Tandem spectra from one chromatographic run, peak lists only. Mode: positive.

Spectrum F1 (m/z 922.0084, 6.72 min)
ProductMz | 126.0892 | 184.0729 | 241.0561 | 301.1389 | 342.1576 | 371.2148 | 372.2297 | 413.1964 | 518.3424 | 544.1650 | 544.3544 | 626.2844 | 667.3646 | 922.0156
abundance | 5 | 13 | 5 | 15 | 7 | 7 | 6 | 5 | 5 | 5 | 5 | 5 | 5 | 100

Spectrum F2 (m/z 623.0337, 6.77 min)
ProductMz | 184.0741 | 269.9418 | 289.9410 | 331.9531 | 333.9453 | 351.9567 | 353.9501 | 393.9692 | 413.9691 | 415.9725 | 455.9854 | 475.9974 | 477.9892 | 540.0057 | 541.0089 | 557.9537 | 558.0178 | 623.0334
abundance | 54 | 7 | 8 | 11 | 8 | 10 | 8 | 24 | 11 | 17 | 20 | 29 | 44 | 100 | 14 | 7 | 32 | 92

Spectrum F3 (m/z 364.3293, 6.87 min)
ProductMz | 98.0769 | 122.9387 | 126.0383 | 126.0668 | 139.0736 | 140.0838 | 151.0753 | 157.0925 | 159.0865 | 184.0715 | 229.0040 | 294.3191 | 295.3144 | 320.2932 | 336.3424 | 348.3184 | 362.3058 | 364.3300
abundance | 3 | 2 | 3 | 15 | 7 | 6 | 2 | 2 | 2 | 3 | 2 | 10 | 3 | 2 | 4 | 2 | 2 | 100

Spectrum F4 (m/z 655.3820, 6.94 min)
ProductMz | 184.0713 | 185.0787 | 187.1519 | 199.0206 | 200.0241 | 217.0337 | 229.1880 | 241.1955 | 255.2200 | 303.1902 | 323.1913 | 341.1742 | 357.2452 | 377.2617 | 393.3298 | 411.3594 | 479.3414 | 655.3823
abundance | 95 | 11 | 8 | 100 | 9 | 54 | 7 | 12 | 8 | 13 | 15 | 7 | 7 | 7 | 10 | 8 | 14 | 70

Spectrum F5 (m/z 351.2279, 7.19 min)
ProductMz | 96.0900 | 105.0829 | 143.0894 | 144.0734 | 147.1149 | 149.1316 | 157.0277 | 157.1047 | 170.0777 | 184.0752 | 185.0738 | 221.1145 | 223.0411 | 264.2677 | 265.2668
abundance | 5 | 6 | 5 | 5 | 8 | 10 | 5 | 6 | 6 | 100 | 6 | 29 | 5 | 52 | 13

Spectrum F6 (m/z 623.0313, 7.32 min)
ProductMz | 269.9385 | 289.9440 | 331.9522 | 333.9513 | 351.9568 | 353.9515 | 393.9718 | 395.9673 | 413.9716 | 415.9730 | 455.9861 | 457.9858 | 475.9928 | 477.9868 | 540.0047 | 541.0041 | 558.0176 | 623.0333
abundance | 7 | 10 | 16 | 7 | 10 | 9 | 27 | 7 | 17 | 21 | 20 | 7 | 22 | 39 | 100 | 12 | 37 | 95

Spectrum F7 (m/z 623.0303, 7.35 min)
ProductMz | 269.9297 | 289.9444 | 291.9355 | 329.9587 | 331.9549 | 333.9500 | 351.9583 | 393.9680 | 413.9765 | 415.9645 | 455.9839 | 457.9749 | 475.9905 | 477.9889 | 540.0044 | 541.0074 | 558.0156 | 623.0319
abundance | 7 | 9 | 6 | 5 | 17 | 5 | 9 | 23 | 13 | 11 | 17 | 6 | 24 | 35 | 88 | 10 | 32 | 100

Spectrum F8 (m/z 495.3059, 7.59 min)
ProductMz | 99.0446 | 123.0856 | 165.0876 | 184.0710 | 199.0626 | 264.2693 | 313.2547 | 313.2891 | 353.1333 | 353.2056 | 354.2133 | 355.2064 | 435.2550 | 435.2858 | 436.2517
abundance | 4 | 4 | 12 | 54 | 8 | 4 | 4 | 5 | 8 | 100 | 34 | 5 | 11 | 14 | 5

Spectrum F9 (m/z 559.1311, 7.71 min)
ProductMz | 168.0515 | 184.0385 | 184.0745 | 197.9829 | 223.0711 | 225.0508 | 226.0454 | 227.0398 | 287.0084 | 299.0576 | 300.0652 | 301.0590 | 301.1964 | 325.2088 | 356.0483 | 357.0732 | 367.3218 | 559.1311
abundance | 3 | 3 | 4 | 2 | 4 | 6 | 3 | 4 | 3 | 6 | 4 | 3 | 4 | 3 | 3 | 5 | 2 | 100

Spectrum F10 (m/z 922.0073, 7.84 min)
ProductMz | 168.9691 | 176.0620 | 184.0733 | 213.0532 | 226.9504 | 327.2419 | 481.3074 | 649.3569 | 789.9872 | 922.0198
abundance | 5 | 5 | 12 | 6 | 6 | 6 | 5 | 8 | 6 | 100

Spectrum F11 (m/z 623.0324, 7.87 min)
ProductMz | 269.9376 | 289.9476 | 290.9282 | 331.9610 | 351.9605 | 352.9475 | 391.9650 | 393.9709 | 413.9748 | 415.9701 | 455.9801 | 457.9848 | 475.9885 | 477.9865 | 540.0059 | 541.0081 | 558.0142 | 623.0327
abundance | 8 | 9 | 13 | 13 | 10 | 6 | 6 | 23 | 18 | 14 | 22 | 7 | 22 | 40 | 100 | 9 | 32 | 90

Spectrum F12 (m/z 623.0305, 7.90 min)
ProductMz | 269.9345 | 289.9408 | 290.9251 | 291.9399 | 331.9512 | 351.9552 | 393.9699 | 413.9697 | 415.9738 | 455.9854 | 475.9882 | 477.9907 | 540.0045 | 540.9993 | 557.9438 | 558.0173 | 559.0090 | 623.0267
abundance | 9 | 9 | 7 | 7 | 11 | 7 | 21 | 15 | 13 | 31 | 28 | 37 | 100 | 18 | 7 | 35 | 9 | 83

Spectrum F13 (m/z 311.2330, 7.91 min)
ProductMz | 95.0793 | 131.0825 | 211.0713 | 223.1494 | 259.0686 | 264.0528 | 278.9685 | 279.0207 | 279.0714 | 280.0745
abundance | 4 | 5 | 6 | 4 | 9 | 11 | 4 | 11 | 100 | 16

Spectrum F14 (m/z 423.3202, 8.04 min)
ProductMz | 146.0567 | 149.0168 | 167.0419 | 170.9986 | 174.9819 | 176.0453 | 183.0416 | 189.0084 | 191.0024 | 199.0267 | 235.0756 | 243.0735 | 317.1517 | 336.2168 | 357.2103 | 375.2104 | 421.3066 | 423.3178
abundance | 6 | 6 | 7 | 5 | 17 | 7 | 5 | 8 | 5 | 8 | 6 | 8 | 6 | 6 | 6 | 15 | 6 | 100

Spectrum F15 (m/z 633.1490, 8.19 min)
ProductMz | 158.9675 | 223.0628 | 225.0458 | 226.0558 | 226.9474 | 227.0369 | 264.2661 | 285.0080 | 286.0115 | 287.0037 | 299.0568 | 300.0609 | 301.0367 | 303.0131 | 305.0200 | 357.0675 | 359.0556 | 633.1490
abundance | 2 | 1 | 2 | 1 | 2 | 1 | 2 | 2 | 1 | 2 | 2 | 2 | 2 | 1 | 1 | 2 | 1 | 100

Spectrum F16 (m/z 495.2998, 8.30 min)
ProductMz | 98.9876 | 105.0712 | 158.9062 | 158.9709 | 184.0745 | 184.8894 | 199.0436 | 204.0713 | 360.3201 | 364.0957 | 495.2955
abundance | 4 | 3 | 3 | 7 | 14 | 5 | 3 | 3 | 3 | 3 | 100

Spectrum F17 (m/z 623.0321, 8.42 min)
ProductMz | 269.9359 | 289.9412 | 290.9294 | 311.9435 | 331.9552 | 351.9584 | 393.9682 | 413.9806 | 415.9739 | 455.9832 | 457.9837 | 475.9941 | 477.9893 | 540.0048 | 541.0104 | 558.0177 | 559.0226 | 623.0312
abundance | 8 | 6 | 6 | 6 | 14 | 9 | 26 | 18 | 17 | 18 | 8 | 37 | 33 | 100 | 17 | 39 | 7 | 90

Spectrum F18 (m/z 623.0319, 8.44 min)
ProductMz | 226.9556 | 287.9386 | 289.9401 | 291.9390 | 331.9530 | 351.9634 | 393.9678 | 413.9787 | 415.9755 | 416.9656 | 455.9804 | 475.9900 | 477.9819 | 540.0059 | 541.0153 | 558.0137 | 559.0020 | 623.0301
abundance | 6 | 6 | 10 | 8 | 13 | 7 | 23 | 14 | 11 | 7 | 15 | 23 | 41 | 100 | 9 | 28 | 7 | 99

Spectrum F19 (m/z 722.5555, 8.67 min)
ProductMz | 130.0476 | 174.9475 | 184.0061 | 184.0723 | 185.0725 | 200.9465 | 203.0509 | 216.9267 | 218.9269 | 226.9486 | 291.1037 | 380.9212 | 415.3174 | 542.4894 | 666.4758 | 666.5125 | 720.5146 | 722.5583
abundance | 4 | 4 | 5 | 23 | 5 | 8 | 6 | 5 | 3 | 6 | 3 | 4 | 5 | 4 | 3 | 3 | 4 | 100

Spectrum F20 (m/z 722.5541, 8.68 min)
ProductMz | 158.9651 | 174.9485 | 183.9883 | 184.0393 | 184.0728 | 185.0760 | 200.9536 | 206.8963 | 216.9209 | 226.9486 | 244.9839 | 294.9239 | 310.9133 | 542.4973 | 666.4823 | 666.5105 | 685.4341 | 722.5575
abundance | 11 | 3 | 4 | 9 | 35 | 4 | 11 | 3 | 7 | 5 | 4 | 4 | 3 | 8 | 4 | 5 | 3 | 100

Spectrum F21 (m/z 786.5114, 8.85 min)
ProductMz | 105.0658 | 120.9683 | 164.0078 | 184.0717 | 185.0802 | 200.9523 | 208.8895 | 216.9160 | 226.9199 | 226.9488 | 260.9559 | 310.9232 | 361.2761 | 645.4758 | 646.4626 | 647.4565 | 647.5095 | 784.3857
abundance | 6 | 9 | 14 | 100 | 6 | 5 | 4 | 6 | 5 | 11 | 5 | 6 | 6 | 13 | 6 | 4 | 5 | 4

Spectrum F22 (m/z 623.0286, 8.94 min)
ProductMz | 125.9990 | 216.9204 | 226.9482 | 289.9369 | 331.9526 | 351.9618 | 393.9786 | 413.9661 | 415.9714 | 455.9920 | 457.9765 | 475.9926 | 477.9902 | 539.9361 | 540.0080 | 540.9927 | 558.0112 | 623.0316
abundance | 11 | 18 | 19 | 12 | 14 | 12 | 25 | 15 | 23 | 18 | 10 | 23 | 30 | 12 | 100 | 20 | 34 | 89

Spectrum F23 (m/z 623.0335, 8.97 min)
ProductMz | 158.9644 | 216.9171 | 226.9499 | 289.9438 | 290.9060 | 331.9500 | 393.9717 | 413.9729 | 415.9796 | 455.9923 | 475.9915 | 477.9850 | 540.0087 | 540.9882 | 557.9860 | 558.0316 | 559.0250 | 623.0341
abundance | 16 | 15 | 30 | 16 | 10 | 11 | 36 | 21 | 18 | 26 | 23 | 38 | 100 | 11 | 19 | 28 | 11 | 72

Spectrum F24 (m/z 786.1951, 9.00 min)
ProductMz | 134.9991 | 158.9606 | 164.0053 | 184.0743 | 185.0813 | 216.9262 | 226.9540 | 352.8937 | 514.8771 | 647.4791 | 647.5118 | 782.0886 | 782.1819 | 783.0797 | 783.1851 | 784.0398 | 784.1954 | 786.2043
abundance | 6 | 8 | 7 | 63 | 7 | 10 | 20 | 6 | 5 | 9 | 8 | 5 | 58 | 11 | 100 | 8 | 75 | 18

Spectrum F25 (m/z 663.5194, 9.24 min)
ProductMz | 176.0607 | 180.0602 | 184.9047 | 239.0278 | 301.2126 | 313.2725 | 351.2462 | 352.2469 | 408.2912 | 607.3607 | 660.5298 | 661.4486 | 663.5134
abundance | 5 | 5 | 6 | 5 | 4 | 7 | 25 | 7 | 5 | 5 | 6 | 6 | 100

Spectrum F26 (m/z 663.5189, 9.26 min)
ProductMz | 158.9689 | 226.9528 | 313.2719 | 326.8684 | 351.1766 | 351.2520 | 352.2427 | 407.2282 | 407.2843 | 408.2609 | 659.5283 | 660.3666 | 660.5215 | 661.3465 | 661.4758 | 661.5209 | 663.5156
abundance | 3 | 4 | 3 | 3 | 9 | 29 | 6 | 3 | 11 | 3 | 3 | 3 | 17 | 3 | 12 | 12 | 100

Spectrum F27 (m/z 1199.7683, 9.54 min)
ProductMz | 226.9447 | 362.9245 | 546.8555 | 547.8018 | 588.4663 | 687.5278
abundance | 100 | 67 | 33 | 31 | 36 | 33

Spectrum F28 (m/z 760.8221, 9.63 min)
ProductMz | 158.9650 | 200.9504 | 216.9215 | 218.9176 | 223.0600 | 226.9506 | 268.9955 | 294.9457 | 299.0681 | 352.8932 | 354.8771 | 362.9177 | 420.8911 | 422.8109 | 422.8477 | 488.8453 | 498.9041 | 639.4777
abundance | 16 | 14 | 48 | 10 | 13 | 100 | 9 | 16 | 10 | 40 | 9 | 14 | 18 | 9 | 14 | 10 | 9 | 14

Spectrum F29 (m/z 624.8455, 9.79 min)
ProductMz | 158.9633 | 162.0555 | 176.0643 | 216.9180 | 218.9210 | 226.9509 | 227.9566 | 329.9703 | 393.9754 | 477.9886 | 539.9976 | 541.9730 | 557.9988 | 558.0320 | 602.0388 | 622.0311 | 623.0290
abundance | 22 | 4 | 4 | 36 | 18 | 51 | 4 | 4 | 6 | 11 | 17 | 4 | 5 | 7 | 4 | 100 | 22

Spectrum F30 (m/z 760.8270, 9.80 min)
ProductMz | 158.9667 | 184.0021 | 200.9496 | 216.9180 | 218.8824 | 218.9188 | 219.9131 | 226.9522 | 284.9114 | 294.9369 | 349.1365 | 352.8959 | 354.8881 | 362.9252 | 420.8765 | 422.9040 | 626.4888 | 639.5020
abundance | 27 | 5 | 6 | 43 | 4 | 13 | 5 | 100 | 4 | 6 | 5 | 13 | 5 | 6 | 9 | 6 | 4 | 5

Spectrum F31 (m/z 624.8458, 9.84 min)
ProductMz | 158.9664 | 200.9514 | 216.8895 | 216.9215 | 218.9102 | 226.9503 | 352.8976 | 393.9650 | 475.9792 | 477.9679 | 540.0034 | 558.0185 | 621.8923 | 622.0282 | 623.0326
abundance | 22 | 7 | 4 | 34 | 7 | 56 | 4 | 7 | 7 | 9 | 25 | 6 | 5 | 100 | 21

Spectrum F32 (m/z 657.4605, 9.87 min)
ProductMz | 135.0020 | 158.9655 | 200.9473 | 216.9214 | 226.9495 | 258.9078 | 441.2091 | 589.3509 | 589.4784 | 590.4875 | 591.4816 | 654.5515
abundance | 6 | 8 | 13 | 10 | 16 | 5 | 5 | 7 | 100 | 39 | 10 | 5

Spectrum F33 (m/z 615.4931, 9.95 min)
ProductMz | 216.9220 | 361.2043 | 431.8141 | 613.3285 | 615.4929
abundance | 11 | 4 | 4 | 5 | 100

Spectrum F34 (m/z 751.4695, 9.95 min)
ProductMz | 158.9647 | 216.9211 | 226.9522 | 615.3902 | 615.4937 | 616.5013 | 617.4982
abundance | 4 | 7 | 5 | 9 | 100 | 41 | 12

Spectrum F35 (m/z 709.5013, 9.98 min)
ProductMz | 641.3644 | 641.5098 | 642.5042 | 643.5107
abundance | 4 | 100 | 47 | 12

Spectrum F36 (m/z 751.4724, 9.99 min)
ProductMz | 158.9687 | 184.0647 | 206.8923 | 216.9204 | 217.9253 | 218.9210 | 226.9482 | 615.4960 | 616.3669 | 616.4330 | 616.4968 | 617.3903 | 617.5100 | 618.4796 | 685.4389
abundance | 5 | 5 | 4 | 22 | 4 | 10 | 18 | 100 | 4 | 8 | 33 | 5 | 8 | 5 | 7

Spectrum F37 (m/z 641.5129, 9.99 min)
ProductMz | 134.0142 | 158.9694 | 175.0321 | 200.9494 | 226.9537 | 283.2536 | 284.2668 | 311.2898 | 312.2994 | 467.0915 | 638.4680 | 638.6119 | 639.4073 | 639.5076 | 641.5054
abundance | 4 | 7 | 5 | 6 | 7 | 22 | 8 | 13 | 13 | 4 | 4 | 7 | 8 | 6 | 100

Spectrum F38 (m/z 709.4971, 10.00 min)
ProductMz | 641.3962 | 641.5072 | 642.5169 | 643.5027
abundance | 6 | 100 | 36 | 12

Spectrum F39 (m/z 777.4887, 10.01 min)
ProductMz | 132.9836 | 158.9669 | 176.0777 | 184.0746 | 200.9473 | 216.9153 | 226.9524 | 294.9262 | 641.3591 | 641.5126 | 642.5146 | 643.4710 | 643.5192
abundance | 4 | 12 | 4 | 11 | 8 | 13 | 16 | 6 | 9 | 100 | 41 | 11 | 12

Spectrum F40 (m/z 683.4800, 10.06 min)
ProductMz | 216.9229 | 218.9175 | 226.9476 | 615.4941 | 616.4159 | 616.4888 | 617.5008
abundance | 7 | 4 | 10 | 100 | 7 | 34 | 11

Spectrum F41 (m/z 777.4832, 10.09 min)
ProductMz | 158.9576 | 184.0684 | 216.9069 | 218.9183 | 226.9501 | 270.9590 | 286.0637 | 305.2382 | 339.2795 | 352.8912 | 420.8580 | 437.1597 | 641.5080 | 642.4416 | 642.5146 | 643.5211 | 644.5172 | 717.4186
abundance | 6 | 19 | 9 | 6 | 27 | 5 | 5 | 4 | 5 | 7 | 4 | 4 | 100 | 9 | 42 | 8 | 5 | 4

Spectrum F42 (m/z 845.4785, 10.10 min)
ProductMz | 158.9296 | 158.9657 | 159.9661 | 200.9515 | 216.9212 | 218.9200 | 226.8987 | 226.9488 | 268.9402 | 294.9107 | 373.9567 | 430.9175 | 507.9415 | 570.3389 | 641.5108 | 781.5789 | 842.0989
abundance | 7 | 74 | 6 | 13 | 23 | 9 | 5 | 100 | 5 | 6 | 6 | 6 | 6 | 5 | 10 | 6 | 6

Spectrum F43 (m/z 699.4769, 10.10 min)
ProductMz | 158.9339 | 158.9601 | 190.9242 | 200.9521 | 216.9239 | 218.9166 | 226.8898 | 226.9513 | 294.9398 | 362.9229 | 641.5073
abundance | 5 | 39 | 4 | 11 | 19 | 8 | 5 | 100 | 7 | 4 | 10

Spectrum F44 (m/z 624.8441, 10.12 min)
ProductMz | 158.9209 | 158.9627 | 216.9226 | 218.9185 | 226.9106 | 226.9507 | 413.9783 | 475.9850 | 477.9941 | 540.0021 | 557.9941 | 621.9151 | 622.0251 | 622.9495 | 623.0302
abundance | 7 | 21 | 42 | 11 | 4 | 50 | 5 | 4 | 9 | 19 | 4 | 9 | 100 | 5 | 20

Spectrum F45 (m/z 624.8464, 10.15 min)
ProductMz | 158.9648 | 200.9494 | 216.9229 | 218.9189 | 226.9525 | 351.9636 | 393.9569 | 415.9776 | 455.9934 | 475.9879 | 477.9822 | 539.9830 | 557.9644 | 558.0260 | 621.8859 | 622.0311 | 622.9694 | 623.0292
abundance | 31 | 5 | 56 | 13 | 47 | 7 | 4 | 5 | 5 | 8 | 9 | 14 | 5 | 9 | 7 | 100 | 5 | 23

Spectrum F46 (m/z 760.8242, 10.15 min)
ProductMz | 158.9600 | 200.9498 | 216.8747 | 216.9223 | 218.9185 | 226.9134 | 226.9527 | 294.9398 | 352.8589 | 352.8982 | 354.8941 | 362.9263 | 420.8773 | 422.8826 | 430.9088 | 693.5400
abundance | 17 | 5 | 6 | 61 | 10 | 10 | 100 | 8 | 5 | 12 | 11 | 7 | 6 | 7 | 5 | 5

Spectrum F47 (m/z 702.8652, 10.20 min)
ProductMz | 158.9624 | 216.9147 | 226.9510 | 294.9391 | 362.9185 | 632.5715 | 633.5541
abundance | 31 | 4 | 100 | 10 | 8 | 8 | 5

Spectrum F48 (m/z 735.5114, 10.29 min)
ProductMz | 135.0059 | 158.9634 | 200.9572 | 216.9242 | 218.9132 | 226.9452 | 270.9808 | 329.2455 | 349.2063 | 667.3604 | 667.5272 | 668.4071 | 668.5229 | 669.5399
abundance | 6 | 7 | 7 | 7 | 5 | 15 | 5 | 4 | 4 | 5 | 100 | 5 | 38 | 21

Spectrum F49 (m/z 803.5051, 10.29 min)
ProductMz | 158.9592 | 162.0468 | 176.0643 | 184.0730 | 200.9532 | 211.0982 | 216.9218 | 218.9243 | 226.9469 | 270.9809 | 294.9366 | 621.4543 | 667.3666 | 667.4354 | 667.5260 | 668.5208 | 669.5148 | 801.5338
abundance | 7 | 9 | 7 | 6 | 13 | 5 | 8 | 6 | 27 | 10 | 10 | 9 | 9 | 13 | 100 | 45 | 16 | 5

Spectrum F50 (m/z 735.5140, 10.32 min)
ProductMz | 161.0136 | 216.9294 | 226.9495 | 252.9679 | 294.9408 | 331.9923 | 617.4965 | 618.5187 | 667.3694 | 667.5258 | 668.5204 | 669.4664 | 669.5325 | 673.4516
abundance | 5 | 4 | 16 | 7 | 6 | 4 | 5 | 5 | 6 | 100 | 48 | 5 | 11 | 7

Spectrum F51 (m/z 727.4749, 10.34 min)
ProductMz | 156.9874 | 591.3011 | 591.4971 | 592.4929 | 593.4927 | 685.3705 | 685.4316 | 686.4309
abundance | 5 | 5 | 100 | 40 | 10 | 4 | 14 | 5

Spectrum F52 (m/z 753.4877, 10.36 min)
ProductMz | 158.9618 | 617.5084 | 618.4182 | 618.5132 | 619.5145
abundance | 6 | 100 | 6 | 48 | 10

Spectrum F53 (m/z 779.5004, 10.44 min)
ProductMz | 158.9646 | 184.0613 | 226.9573 | 643.5236 | 644.5287 | 645.4928 | 645.5272
abundance | 8 | 5 | 5 | 100 | 39 | 8 | 11

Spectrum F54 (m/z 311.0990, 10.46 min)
ProductMz | 210.0771 | 239.0630 | 259.0629 | 264.0445 | 279.0706 | 280.0728
abundance | 5 | 6 | 5 | 13 | 100 | 12

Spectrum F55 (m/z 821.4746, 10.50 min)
ProductMz | 100.1146 | 158.9636 | 159.9685 | 226.9151 | 226.9545 | 617.4146 | 617.5069 | 618.4238 | 618.5170 | 619.5275
abundance | 5 | 100 | 5 | 10 | 37 | 6 | 26 | 6 | 16 | 5

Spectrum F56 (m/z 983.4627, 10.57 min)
ProductMz | 158.9647 | 216.9149 | 226.9525 | 227.9543 | 294.9384 | 362.9349
abundance | 52 | 7 | 100 | 6 | 18 | 8

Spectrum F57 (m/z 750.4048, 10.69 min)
ProductMz | 226.9509 | 617.5153 | 709.2405 | 709.3820 | 710.3855 | 711.3812 | 712.3758
abundance | 6 | 5 | 7 | 100 | 54 | 66 | 18

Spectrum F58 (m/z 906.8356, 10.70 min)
ProductMz | 158.9679 | 216.9216 | 226.9514 | 294.9355 | 312.0339 | 362.9261 | 430.9109 | 498.8761 | 566.8910 | 836.6724
abundance | 14 | 12 | 100 | 14 | 5 | 29 | 22 | 5 | 7 | 4

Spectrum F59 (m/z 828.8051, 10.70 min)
ProductMz | 104.0754 | 158.9648 | 184.0742 | 200.9544 | 216.8753 | 216.9243 | 218.9209 | 226.9515 | 294.9459 | 336.8874 | 352.8766 | 352.9061 | 354.8884 | 362.9153 | 412.8404 | 420.8876 | 422.8854 | 695.5622
abundance | 5 | 25 | 12 | 14 | 7 | 41 | 24 | 100 | 8 | 5 | 14 | 16 | 6 | 9 | 5 | 8 | 5 | 14

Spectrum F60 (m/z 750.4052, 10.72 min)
ProductMz | 226.9487 | 709.3787 | 710.3805 | 711.3804 | 712.3810
abundance | 4 | 100 | 43 | 50 | 16

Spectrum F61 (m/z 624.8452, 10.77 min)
ProductMz | 158.9649 | 204.9781 | 216.9227 | 218.9044 | 226.9516 | 227.9548 | 243.9454 | 245.9280 | 352.9125 | 353.9505 | 415.9588 | 456.9982 | 475.9875 | 477.9896 | 539.9468 | 539.9933 | 622.0295 | 623.0106
abundance | 32 | 4 | 39 | 5 | 44 | 7 | 5 | 4 | 5 | 5 | 4 | 5 | 6 | 9 | 5 | 20 | 100 | 19

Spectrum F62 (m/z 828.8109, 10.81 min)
ProductMz | 148.9874 | 158.9684 | 184.0672 | 216.8767 | 216.9253 | 218.9206 | 226.9078 | 226.9533 | 270.9827 | 284.9133 | 352.8779 | 352.9019 | 354.8891 | 362.9209 | 420.8587 | 420.9006 | 430.9146 | 695.5469
abundance | 8 | 17 | 7 | 10 | 55 | 26 | 7 | 100 | 11 | 8 | 14 | 23 | 12 | 16 | 7 | 7 | 9 | 15

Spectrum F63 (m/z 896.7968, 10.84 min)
ProductMz | 158.9663 | 200.9408 | 216.9230 | 226.9514 | 227.9400 | 270.9829 | 294.9438 | 312.0163 | 352.8927 | 354.8544 | 354.8880 | 362.9213 | 404.9082 | 420.8727 | 422.8703 | 430.9179 | 486.9174 | 615.4935
abundance | 22 | 6 | 33 | 100 | 8 | 6 | 7 | 6 | 16 | 6 | 9 | 22 | 7 | 18 | 10 | 16 | 6 | 6

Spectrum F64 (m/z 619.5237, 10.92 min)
ProductMz | 158.9669 | 213.0226 | 264.2675 | 283.0356 | 308.9098 | 311.9463 | 333.9525 | 353.9205 | 393.9727 | 413.9899 | 455.9819 | 475.9851 | 477.9774 | 540.0049 | 557.9900 | 619.5258
abundance | 39 | 21 | 29 | 25 | 21 | 28 | 22 | 26 | 37 | 21 | 34 | 30 | 40 | 100 | 28 | 67

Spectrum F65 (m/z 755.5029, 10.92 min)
ProductMz | 158.9672 | 184.0764 | 226.9522 | 397.1247 | 553.9908 | 617.5162 | 619.3792 | 619.4246 | 619.5254 | 620.3383 | 620.4564 | 620.5319 | 621.5351 | 686.6016 | 687.5554 | 688.6046 | 688.6357 | 711.3821
abundance | 11 | 9 | 7 | 5 | 4 | 5 | 5 | 6 | 100 | 5 | 6 | 39 | 16 | 17 | 7 | 6 | 8 | 7

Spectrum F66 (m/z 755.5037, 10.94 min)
ProductMz | 158.9538 | 226.9427 | 619.4077 | 619.5240 | 620.5353 | 621.5330 | 686.5880 | 686.6200 | 687.5814 | 711.3767
abundance | 8 | 6 | 7 | 100 | 45 | 14 | 5 | 5 | 4 | 5

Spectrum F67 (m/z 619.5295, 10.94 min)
ProductMz | 213.0190 | 346.1615 | 351.9608 | 395.8199 | 413.9749 | 415.9885 | 416.9693 | 455.9814 | 456.0111 | 477.9889 | 494.0110 | 540.0136 | 558.0117 | 619.5237
abundance | 16 | 13 | 13 | 13 | 16 | 21 | 21 | 22 | 18 | 21 | 16 | 100 | 32 | 86

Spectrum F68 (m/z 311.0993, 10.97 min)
ProductMz | 146.0157 | 239.0671 | 259.0731 | 264.0037 | 264.0473 | 278.9990 | 279.0743 | 280.0766 | 311.1006
abundance | 4 | 10 | 11 | 5 | 9 | 7 | 100 | 8 | 23

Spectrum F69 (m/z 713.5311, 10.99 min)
ProductMz | 645.4424 | 645.5388 | 646.5405 | 647.4839 | 647.5477
abundance | 8 | 100 | 47 | 4 | 10

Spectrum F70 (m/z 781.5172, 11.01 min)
ProductMz | 158.9621 | 184.0707 | 645.4298 | 645.5417 | 646.4665 | 646.5398 | 647.5155 | 647.5563
abundance | 8 | 6 | 11 | 100 | 8 | 54 | 6 | 10

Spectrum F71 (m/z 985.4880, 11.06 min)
ProductMz | 158.9643 | 226.8894 | 226.9499 | 227.9500 | 294.8951 | 294.9369 | 362.9310 | 645.5459 | 850.5686 | 850.6768 | 851.6661
abundance | 59 | 7 | 100 | 4 | 5 | 11 | 8 | 4 | 4 | 18 | 4

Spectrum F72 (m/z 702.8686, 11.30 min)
ProductMz | 158.9647 | 226.9512 | 227.9564 | 294.9396 | 362.9227
abundance | 24 | 100 | 5 | 6 | 10

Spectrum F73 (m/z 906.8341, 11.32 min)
ProductMz | 158.9671 | 226.9513 | 294.9382 | 362.9288 | 430.9161 | 498.9072
abundance | 10 | 100 | 8 | 37 | 21 | 7

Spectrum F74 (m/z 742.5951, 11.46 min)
ProductMz | 134.9873 | 135.0050 | 158.9657 | 162.0465 | 200.9525 | 202.9909 | 204.0504 | 226.9235 | 226.9541 | 270.9742 | 336.9335 | 670.5950 | 671.5900 | 674.4850 | 674.6055 | 675.5134 | 675.6064 | 676.5980
abundance | 7 | 8 | 23 | 8 | 31 | 9 | 7 | 8 | 20 | 12 | 16 | 8 | 7 | 7 | 100 | 8 | 69 | 17

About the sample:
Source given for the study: animalia
MS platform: maXis
Preparation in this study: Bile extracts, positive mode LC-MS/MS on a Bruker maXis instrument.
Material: bile
Method: positive mode LC-MS/MS, maXis
Study: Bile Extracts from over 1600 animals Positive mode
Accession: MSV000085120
